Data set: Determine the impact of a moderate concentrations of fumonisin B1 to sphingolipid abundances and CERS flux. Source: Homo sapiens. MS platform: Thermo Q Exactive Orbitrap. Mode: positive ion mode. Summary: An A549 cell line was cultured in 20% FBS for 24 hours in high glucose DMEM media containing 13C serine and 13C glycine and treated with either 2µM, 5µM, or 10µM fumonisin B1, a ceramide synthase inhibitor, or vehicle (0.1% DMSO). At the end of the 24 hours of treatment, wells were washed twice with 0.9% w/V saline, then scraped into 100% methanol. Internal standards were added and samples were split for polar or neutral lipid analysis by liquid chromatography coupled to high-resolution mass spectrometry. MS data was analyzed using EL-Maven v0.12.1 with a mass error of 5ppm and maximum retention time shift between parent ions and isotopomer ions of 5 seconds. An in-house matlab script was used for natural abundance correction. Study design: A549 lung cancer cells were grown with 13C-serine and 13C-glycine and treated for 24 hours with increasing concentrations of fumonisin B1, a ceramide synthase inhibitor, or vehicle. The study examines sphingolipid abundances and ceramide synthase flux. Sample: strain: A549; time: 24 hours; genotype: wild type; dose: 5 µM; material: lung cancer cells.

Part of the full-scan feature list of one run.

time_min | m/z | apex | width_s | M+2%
11.27 | 819.598 | 3.3e5 | 5 | -
11.27 | 790.312 | 3.2e5 | 3 | -
11.27 | 837.628 | 2.0e5 | 5 | -
11.28 | 654.554 | 1.2e6 | 5 | -
11.28 | 724.320 | 9.5e5 | 5 | -
11.28 | 714.506 | 8.7e5 | 11 | -
11.28 | 818.510 | 4.2e5 | 4 | -
11.28 | 935.562 | 3.3e5 | 4 | -
11.29 | 579.535 | 1.4e6 | 7 | -
11.29 | 1450.084 | 1.1e6 | 4 | 50
11.29 | 1560.101 | 9.2e5 | 4 | 63
11.29 | 700.573 | 8.3e5 | 4 | 58
11.29 | 1510.085 | 7.6e5 | 3 | -
11.29 | 1424.069 | 6.3e5 | 5 | -
11.29 | 764.543 | 6.3e5 | 6 | -
11.29 | 1434.052 | 5.6e5 | 2 | -
11.29 | 682.561 | 5.5e5 | 4 | -
11.29 | 762.542 | 4.2e5 | 6 | -
11.29 | 712.526 | 3.8e5 | 7 | -
11.29 | 901.580 | 3.2e5 | 11 | -
11.29 | 640.587 | 3.0e5 | 8 | -
11.29 | 810.523 | 2.6e5 | 3 | -
11.29 | 1474.083 | 4.4e5 | 6 | -
11.29 | 520.509 | 4.3e5 | 5 | -
11.29 | 613.555 | 3.9e5 | 4 | -
11.29 | 684.569 | 3.1e5 | 2 | -
11.29 | 378.212 | 3.0e5 | 7 | -
11.29 | 873.585 | 2.9e5 | 7 | -
11.29 | 696.633 | 2.8e5 | 3 | -
11.30 | 1462.085 | 1.3e6 | 4 | -
11.30 | 1536.100 | 9.9e5 | 4 | -
11.30 | 392.191 | 8.2e5 | 77 | -
11.30 | 1617.092 | 6.6e5 | 4 | -
11.30 | 1568.146 | 6.1e5 | 3 | -
11.30 | 657.235 | 5.0e5 | 6 | -
11.30 | 1669.123 | 4.4e5 | 4 | -
11.30 | 669.446 | 3.7e5 | 5 | -
11.30 | 725.323 | 2.6e5 | 4 | -
11.31 | 962.542 | 5.8e5 | 4 | -
11.31 | 1511.089 | 4.9e5 | 5 | -
11.31 | 1706.143 | 4.8e5 | 7 | -
11.31 | 679.565 | 4.1e5 | 7 | -
11.31 | 677.433 | 3.6e5 | 5 | -
11.31 | 909.546 | 3.3e5 | 4 | -
11.31 | 1444.039 | 2.8e5 | 5 | -
11.31 | 640.317 | 2.1e5 | 3 | -
11.32 | 1571.111 | 1.3e6 | 4 | 51
11.32 | 802.368 | 5.5e5 | 4 | -
11.32 | 1646.133 | 3.9e5 | 7 | -
11.32 | 720.496 | 3.3e5 | 6 | -
11.32 | 956.622 | 2.9e5 | 4 | -
11.33 | 998.288 | 9.4e5 | 5 | 67
11.33 | 1771.178 | 8.9e5 | 2 | -
11.33 | 676.527 | 7.3e5 | 5 | -
11.33 | 664.491 | 6.5e5 | 5 | -
11.33 | 1754.150 | 4.2e5 | 3 | -
11.33 | 961.540 | 4.1e5 | 5 | -
11.33 | 833.577 | 2.5e5 | 4 | -
11.34 | 597.487 | 1.1e6 | 5 | -
11.34 | 681.577 | 1.0e6 | 5 | -
11.34 | 1456.888 | 8.3e5 | 5 | 84
11.35 | 1655.134 | 6.3e5 | 4 | 106
11.35 | 1704.125 | 6.1e5 | 4 | -
11.35 | 1496.090 | 5.4e5 | 5 | -
11.35 | 523.472 | 4.6e5 | 7 | -
11.35 | 760.488 | 2.7e5 | 5 | -
11.36 | 1499.100 | 1.3e6 | 5 | 45
11.36 | 738.542 | 1.1e6 | 8 | -
11.36 | 736.584 | 6.3e5 | 5 | -
11.36 | 1607.112 | 3.9e5 | 6 | -
11.36 | 885.615 | 3.3e5 | 4 | -
11.36 | 741.516 | 8.4e5 | 6 | -
11.36 | 1608.115 | 7.9e5 | 6 | -
11.36 | 1679.131 | 7.7e5 | 4 | 105
11.36 | 1610.128 | 7.4e5 | 4 | -
11.36 | 721.458 | 7.4e5 | 4 | -
11.36 | 1531.069 | 5.3e5 | 3 | -
11.36 | 904.823 | 5.2e5 | 6 | -
11.36 | 737.587 | 4.8e5 | 5 | -
11.36 | 788.523 | 4.2e5 | 5 | -
11.36 | 1621.124 | 4.2e5 | 5 | -
11.36 | 693.526 | 3.7e5 | 5 | -
11.36 | 860.770 | 3.2e5 | 3 | -
11.36 | 1633.126 | 3.1e5 | 3 | -
11.37 | 813.545 | 1.4e6 | 7 | -
11.37 | 1708.157 | 8.1e5 | 4 | -
11.37 | 779.539 | 7.0e5 | 3 | -
11.37 | 1580.113 | 5.2e5 | 4 | 108
11.37 | 1685.152 | 4.5e5 | 5 | -
11.37 | 952.833 | 4.4e5 | 5 | -
11.37 | 1549.114 | 3.5e5 | 3 | -
11.37 | 765.562 | 3.2e5 | 3 | -
11.38 | 902.816 | 1.7e6 | 8 | -
11.38 | 503.107 | 1.2e6 | 6 | 29
11.38 | 760.628 | 1.0e6 | 3 | -
11.38 | 737.639 | 8.8e5 | 4 | -
11.38 | 724.321 | 8.3e5 | 4 | -
11.38 | 773.353 | 6.0e5 | 4 | -
11.38 | 1606.105 | 4.1e5 | 3 | -
11.38 | 926.817 | 3.9e5 | 4 | -
11.38 | 1600.135 | 3.8e5 | 3 | -
11.38 | 503.431 | 3.6e5 | 6 | -
11.38 | 726.507 | 3.6e5 | 2 | -
11.38 | 559.494 | 3.3e5 | 4 | -
11.39 | 415.036 | 6.5e5 | 3 | -
11.39 | 686.556 | 6.1e5 | 4 | -
11.39 | 1562.119 | 5.1e5 | 2 | -
11.39 | 1647.141 | 4.4e5 | 3 | -
11.39 | 864.801 | 4.3e5 | 3 | -
11.40 | 696.496 | 1.3e6 | 5 | -
11.40 | 1484.911 | 8.5e5 | 4 | -
11.40 | 831.524 | 6.1e5 | 5 | -
11.40 | 1622.130 | 5.2e5 | 3 | -
11.40 | 519.139 | 4.2e5 | 4 | -
11.41 | 1513.105 | 1.2e6 | 8 | -
11.41 | 714.543 | 1.2e6 | 7 | -
11.41 | 1589.138 | 1.1e6 | 8 | -
11.41 | 542.541 | 1.0e6 | 5 | -
11.41 | 404.388 | 8.9e5 | 3 | -
11.41 | 937.577 | 8.1e5 | 7 | -
11.41 | 898.777 | 8.0e5 | 23 | -
11.41 | 1275.094 | 7.6e5 | 6 | -
11.41 | 872.770 | 5.4e5 | 9 | -
11.41 | 1470.193 | 5.1e5 | 2 | -
11.41 | 610.613 | 4.6e5 | 4 | -
11.42 | 370.355 | 1.6e6 | 3 | -
11.42 | 695.461 | 7.0e5 | 8 | -
11.42 | 371.315 | 5.5e5 | 13 | -
11.42 | 705.525 | 5.4e5 | 5 | -
11.42 | 551.503 | 4.8e5 | 12 | -
11.43 | 792.328 | 1.4e6 | 3 | -
11.43 | 1522.107 | 1.4e6 | 6 | 82
11.43 | 1483.906 | 9.8e5 | 7 | -
11.43 | 1548.101 | 9.6e5 | 4 | -
11.43 | 591.571 | 6.6e5 | 9 | -
11.43 | 972.801 | 5.7e5 | 5 | -
11.43 | 788.559 | 5.3e5 | 5 | -
11.43 | 517.446 | 5.3e5 | 8 | -
11.43 | 716.513 | 4.4e5 | 5 | -
11.43 | 625.551 | 1.0e6 | 5 | -
11.43 | 1590.139 | 9.9e5 | 5 | -
11.43 | 1442.900 | 9.1e5 | 5 | -
11.43 | 1550.116 | 8.2e5 | 7 | -
11.43 | 538.556 | 8.2e5 | 4 | -
11.43 | 795.266 | 8.1e5 | 5 | -
11.43 | 624.506 | 6.4e5 | 5 | -
11.43 | 489.415 | 4.9e5 | 8 | -
11.44 | 521.529 | 1.4e6 | 4 | -
11.44 | 1477.103 | 1.3e6 | 6 | -
11.44 | 840.575 | 9.1e5 | 5 | -
11.44 | 1110.321 | 8.1e5 | 6 | -
11.44 | 790.607 | 6.8e5 | 5 | -
11.44 | 913.578 | 6.0e5 | 4 | -
11.44 | 1647.140 | 5.5e5 | 3 | -
11.44 | 592.574 | 4.4e5 | 4 | -
11.44 | 755.037 | 4.4e5 | 3 | -
11.45 | 1496.069 | 1.5e6 | 6 | -
11.45 | 903.820 | 1.1e6 | 11 | -
11.45 | 772.575 | 9.4e5 | 9 | -
11.45 | 702.543 | 8.1e5 | 12 | -
11.45 | 1623.141 | 7.4e5 | 8 | -
11.45 | 836.539 | 6.7e5 | 7 | -
11.46 | 767.532 | 1.2e6 | 6 | -
11.46 | 1457.921 | 1.1e6 | 4 | 84
11.46 | 712.489 | 5.9e5 | 8 | -
11.47 | 1423.056 | 1.8e6 | 6 | -
11.47 | 727.574 | 1.5e6 | 4 | 79
11.47 | 1486.082 | 1.2e6 | 6 | -
11.47 | 1482.905 | 1.2e6 | 10 | -
11.47 | 891.596 | 1.1e6 | 5 | -
11.47 | 744.045 | 1.1e6 | 7 | -
11.47 | 1109.319 | 9.5e5 | 5 | -
11.47 | 1440.894 | 9.4e5 | 4 | -
11.47 | 903.596 | 9.2e5 | 5 | -
11.47 | 1636.145 | 7.0e5 | 6 | -
11.47 | 751.527 | 6.9e5 | 3 | -
11.47 | 623.386 | 6.7e5 | 5 | -
11.47 | 753.526 | 6.0e5 | 9 | -
11.47 | 1484.070 | 5.1e5 | 6 | -
11.48 | 794.262 | 1.5e6 | 9 | -
11.49 | 909.626 | 1.1e6 | 7 | -
11.49 | 1488.892 | 9.8e5 | 6 | -
11.49 | 746.511 | 4.8e5 | 6 | -
11.49 | 811.288 | 1.1e6 | 10 | -
11.49 | 1237.814 | 9.6e5 | 3 | -
11.49 | 757.329 | 4.9e5 | 4 | -
11.49 | 1549.116 | 4.8e5 | 6 | -
11.50 | 752.523 | 1.1e6 | 9 | -
11.50 | 718.564 | 4.9e5 | 5 | -
11.50 | 1123.331 | 4.1e5 | 3 | -
11.51 | 1489.895 | 1.0e6 | 5 | -
11.51 | 1573.116 | 4.9e5 | 5 | -
11.52 | 1512.098 | 1.1e6 | 6 | -
11.52 | 1239.822 | 6.5e5 | 4 | -
11.52 | 831.586 | 5.8e5 | 5 | -
11.52 | 772.301 | 4.6e5 | 3 | -
11.53 | 1263.831 | 1.5e6 | 4 | 52
11.53 | 796.262 | 1.4e6 | 5 | -
11.53 | 816.574 | 1.1e6 | 6 | -
11.53 | 768.268 | 8.2e5 | 6 | -
11.53 | 703.548 | 4.5e5 | 4 | -
11.53 | 1511.087 | 3.3e5 | 3 | -
11.54 | 1448.069 | 1.6e6 | 4 | -
11.54 | 1450.075 | 1.4e6 | 4 | -
11.54 | 1551.130 | 9.2e5 | 9 | -
11.54 | 1612.132 | 5.9e5 | 3 | -
11.54 | 1578.147 | 5.4e5 | 3 | -
11.54 | 922.787 | 4.4e5 | 3 | -
11.54 | 1600.135 | 3.4e5 | 3 | -
11.55 | 1472.913 | 7.2e5 | 4 | -
11.55 | 844.526 | 5.1e5 | 3 | -
11.56 | 797.528 | 8.3e5 | 10 | -
11.56 | 752.560 | 9.9e5 | 6 | -
11.56 | 1577.141 | 6.5e5 | 3 | -
11.56 | 1451.078 | 5.4e5 | 4 | -
11.57 | 663.417 | 1.7e6 | 4 | -
11.57 | 1449.073 | 1.6e6 | 6 | -
11.57 | 842.304 | 1.0e6 | 7 | -
11.57 | 786.502 | 9.0e5 | 4 | -
11.57 | 522.597 | 7.3e5 | 8 | -
11.57 | 1575.130 | 5.3e5 | 9 | -
11.57 | 503.431 | 3.3e5 | 6 | -
11.58 | 704.559 | 1.6e6 | 9 | -
11.58 | 820.524 | 1.6e6 | 5 | -
11.58 | 738.504 | 1.6e6 | 8 | -
11.58 | 1546.083 | 1.2e6 | 5 | -
11.58 | 731.425 | 7.9e5 | 8 | -
11.58 | 569.300 | 7.0e5 | 5 | -
11.58 | 620.569 | 6.1e5 | 5 | -
11.58 | 619.566 | 5.8e5 | 12 | -
11.58 | 1470.906 | 5.5e5 | 5 | -
11.58 | 721.479 | 3.1e5 | 6 | -
11.59 | 586.438 | 1.4e6 | 4 | -
11.59 | 1319.609 | 8.1e5 | 4 | -
11.59 | 1562.113 | 7.9e5 | 4 | -
11.59 | 1160.842 | 5.9e5 | 6 | -
11.59 | 517.446 | 3.4e5 | 7 | -
11.60 | 1454.058 | 1.3e6 | 2 | -
11.60 | 1438.030 | 9.6e5 | 4 | -
11.60 | 1448.109 | 7.9e5 | 4 | -
11.60 | 466.535 | 7.4e5 | 6 | -
11.60 | 753.562 | 5.4e5 | 11 | -
11.60 | 1472.107 | 5.3e5 | 4 | -
11.60 | 734.511 | 4.2e5 | 3 | -
11.60 | 735.656 | 4.0e5 | 4 | -
11.61 | 739.509 | 6.9e5 | 9 | -
11.61 | 1510.086 | 4.5e5 | 3 | -
11.62 | 1615.151 | 1.4e6 | 5 | -
11.62 | 1553.136 | 1.0e6 | 2 | -
11.62 | 1483.048 | 7.7e5 | 5 | -
11.62 | 1521.073 | 5.2e5 | 4 | -
11.63 | 1462.027 | 1.6e6 | 3 | 74
11.63 | 1472.066 | 7.3e5 | 10 | -
11.63 | 1439.031 | 6.4e5 | 4 | -
11.63 | 1480.036 | 6.3e5 | 3 | -
11.63 | 788.295 | 1.7e6 | 4 | -
11.63 | 1456.036 | 6.0e5 | 4 | -
11.63 | 859.331 | 4.7e5 | 14 | -
11.64 | 1614.148 | 1.5e6 | 6 | -
11.64 | 821.588 | 1.4e6 | 14 | -
11.64 | 714.541 | 1.3e6 | 8 | -
11.64 | 1450.121 | 1.1e6 | 4 | -
11.64 | 1482.043 | 9.3e5 | 4 | -
11.64 | 1458.044 | 8.0e5 | 5 | -
11.64 | 788.556 | 6.5e5 | 4 | -
11.64 | 509.504 | 6.3e5 | 5 | -
11.64 | 503.431 | 5.3e5 | 16 | -
11.64 | 1475.128 | 4.9e5 | 3 | -
11.64 | 952.834 | 3.8e5 | 2 | -
11.64 | 578.522 | 3.2e5 | 6 | -
11.64 | 364.261 | 3.2e5 | 3 | -
11.65 | 754.574 | 8.5e5 | 7 | -
11.65 | 1530.090 | 7.4e5 | 8 | 62
11.65 | 489.415 | 4.7e5 | 16 | -
11.65 | 953.836 | 4.2e5 | 4 | -
11.66 | 1548.099 | 1.7e6 | 5 | -
11.66 | 1640.162 | 1.1e6 | 6 | -
11.66 | 1487.087 | 1.1e6 | 4 | -
11.66 | 846.541 | 1.0e6 | 6 | -
11.66 | 812.521 | 9.9e5 | 5 | -
11.66 | 1468.074 | 8.0e5 | 4 | -
11.66 | 1572.099 | 7.5e5 | 5 | -
11.66 | 1462.083 | 5.7e5 | 4 | -
11.66 | 1471.938 | 5.2e5 | 3 | -
11.66 | 750.580 | 4.0e5 | 8 | -
11.66 | 334.186 | 2.2e5 | 3 | -
11.67 | 1578.144 | 1.2e6 | 6 | -
11.67 | 1509.163 | 1.1e6 | 5 | -
11.67 | 730.574 | 8.5e5 | 9 | -
11.67 | 917.612 | 8.2e5 | 4 | -
11.67 | 1556.105 | 5.4e5 | 6 | -
11.67 | 726.535 | 5.0e5 | 4 | -
11.68 | 934.639 | 1.8e6 | 5 | 23
11.68 | 1072.308 | 9.3e5 | 3 | -
11.68 | 1454.911 | 5.4e5 | 4 | -
11.69 | 649.519 | 1.6e6 | 6 | -
11.69 | 1497.163 | 1.4e6 | 4 | 46
11.69 | 1598.115 | 8.7e5 | 4 | 78
11.69 | 1537.097 | 6.9e5 | 7 | -
11.69 | 1467.116 | 4.8e5 | 6 | -
11.69 | 1496.097 | 4.6e5 | 4 | -
11.69 | 608.512 | 3.7e5 | 5 | -
11.69 | 1502.194 | 3.3e5 | 3 | -
11.70 | 1526.107 | 1.7e6 | 7 | -
11.70 | 1533.158 | 7.7e5 | 8 | -
11.70 | 1508.099 | 4.3e5 | 3 | -
11.70 | 847.544 | 5.3e5 | 9 | -
11.70 | 731.578 | 4.6e5 | 6 | -
11.70 | 1558.073 | 4.1e5 | 4 | -
11.70 | 1488.043 | 3.5e5 | 4 | -
11.71 | 845.601 | 1.6e6 | 6 | -
11.71 | 778.574 | 9.9e5 | 6 | -
11.71 | 1495.093 | 6.5e5 | 5 | -
11.71 | 842.590 | 5.3e5 | 8 | -
11.71 | 814.572 | 4.5e5 | 4 | -
11.71 | 804.590 | 3.6e5 | 6 | -
11.72 | 1535.177 | 1.3e6 | 4 | -
11.72 | 1514.059 | 8.3e5 | 3 | -
11.72 | 371.315 | 4.7e5 | 22 | -
11.72 | 823.544 | 4.5e5 | 7 | -
11.72 | 726.506 | 2.2e5 | 4 | -
11.73 | 1525.100 | 1.6e6 | 11 | -
11.73 | 698.512 | 1.5e6 | 5 | -
11.73 | 721.613 | 9.5e5 | 5 | -
11.73 | 563.503 | 8.7e5 | 8 | -
11.73 | 720.610 | 6.0e5 | 4 | -
11.73 | 839.632 | 5.2e5 | 5 | -
11.73 | 1484.058 | 4.7e5 | 4 | -
11.73 | 1464.136 | 4.5e5 | 4 | -
11.73 | 872.770 | 3.6e5 | 5 | -
11.73 | 544.458 | 2.9e5 | 4 | -
11.74 | 1508.065 | 1.2e6 | 4 | 92
11.74 | 719.606 | 7.6e5 | 3 | -
11.74 | 1556.065 | 6.1e5 | 4 | -
11.74 | 1517.073 | 4.7e5 | 4 | -
11.74 | 1555.056 | 3.4e5 | 2 | -
11.75 | 799.594 | 2.3e5 | 4 | -
11.76 | 922.787 | 7.0e5 | 15 | -
11.76 | 533.493 | 6.9e5 | 6 | -
11.76 | 696.494 | 6.7e5 | 4 | -
11.76 | 1440.043 | 5.9e5 | 5 | 100
11.76 | 859.332 | 4.0e5 | 3 | -
11.76 | 1462.120 | 3.8e5 | 3 | -
11.77 | 1580.163 | 1.2e6 | 6 | -
11.77 | 822.541 | 8.4e5 | 5 | -
11.77 | 492.426 | 6.3e5 | 19 | -
11.77 | 880.583 | 2.9e5 | 5 | -
11.77 | 1506.903 | 8.8e5 | 5 | 80
11.77 | 668.619 | 4.7e5 | 8 | -
11.77 | 854.247 | 4.6e5 | 2 | -
11.77 | 892.322 | 3.0e5 | 3 | -
11.78 | 1557.165 | 1.4e6 | 6 | -
11.78 | 1281.841 | 9.9e5 | 5 | 66
11.78 | 847.604 | 6.2e5 | 8 | -
11.78 | 1491.157 | 5.7e5 | 5 | -
11.78 | 903.820 | 5.4e5 | 10 | -
11.79 | 753.588 | 1.3e6 | 4 | 46
11.79 | 738.541 | 1.1e6 | 7 | -
11.79 | 768.591 | 9.0e5 | 3 | -
11.79 | 663.454 | 7.3e5 | 19 | -
11.79 | 940.683 | 7.1e5 | 6 | -
11.79 | 812.556 | 4.6e5 | 3 | -
11.79 | 815.992 | 4.1e5 | 3 | -
11.79 | 1620.181 | 3.4e5 | 7 | -
11.80 | 723.661 | 1.2e6 | 5 | -
11.80 | 538.519 | 8.7e5 | 4 | -
11.80 | 1408.074 | 6.9e5 | 4 | -
11.80 | 705.581 | 5.4e5 | 12 | -
11.81 | 1480.131 | 1.5e6 | 4 | 49
11.81 | 1450.122 | 1.2e6 | 4 | -
11.81 | 1477.102 | 1.2e6 | 4 | -
11.81 | 522.516 | 1.1e6 | 4 | -
11.81 | 1464.101 | 8.4e5 | 5 | -
11.81 | 1524.140 | 7.8e5 | 6 | -
11.81 | 1642.176 | 7.2e5 | 13 | -
11.81 | 911.284 | 5.0e5 | 5 | -
11.81 | 1490.154 | 4.8e5 | 5 | -
11.81 | 1510.934 | 3.4e5 | 6 | -
11.81 | 865.804 | 3.3e5 | 4 | -
11.82 | 633.581 | 7.1e5 | 8 | -
11.82 | 778.537 | 6.8e5 | 14 | -
11.82 | 634.585 | 4.8e5 | 4 | -
11.82 | 1485.158 | 3.4e5 | 5 | -
11.83 | 589.519 | 1.6e6 | 5 | -
11.83 | 1466.111 | 1.2e6 | 4 | -
11.83 | 651.534 | 7.1e5 | 3 | -
11.83 | 894.257 | 6.4e5 | 4 | -
11.83 | 1465.171 | 5.1e5 | 3 | -
11.83 | 1556.104 | 4.7e5 | 5 | -
11.83 | 559.494 | 3.6e5 | 4 | -
11.84 | 1476.098 | 1.3e6 | 3 | -
11.84 | 1532.106 | 1.3e6 | 6 | -
11.84 | 1496.050 | 1.0e6 | 3 | 48
11.84 | 818.590 | 9.1e5 | 6 | -
11.84 | 790.525 | 8.1e5 | 7 | -
11.84 | 1521.110 | 7.9e5 | 4 | -
11.84 | 1514.057 | 7.3e5 | 5 | -
11.84 | 818.567 | 6.5e5 | 8 | -
11.84 | 923.789 | 5.7e5 | 12 | -
11.84 | 1583.126 | 3.9e5 | 3 | -
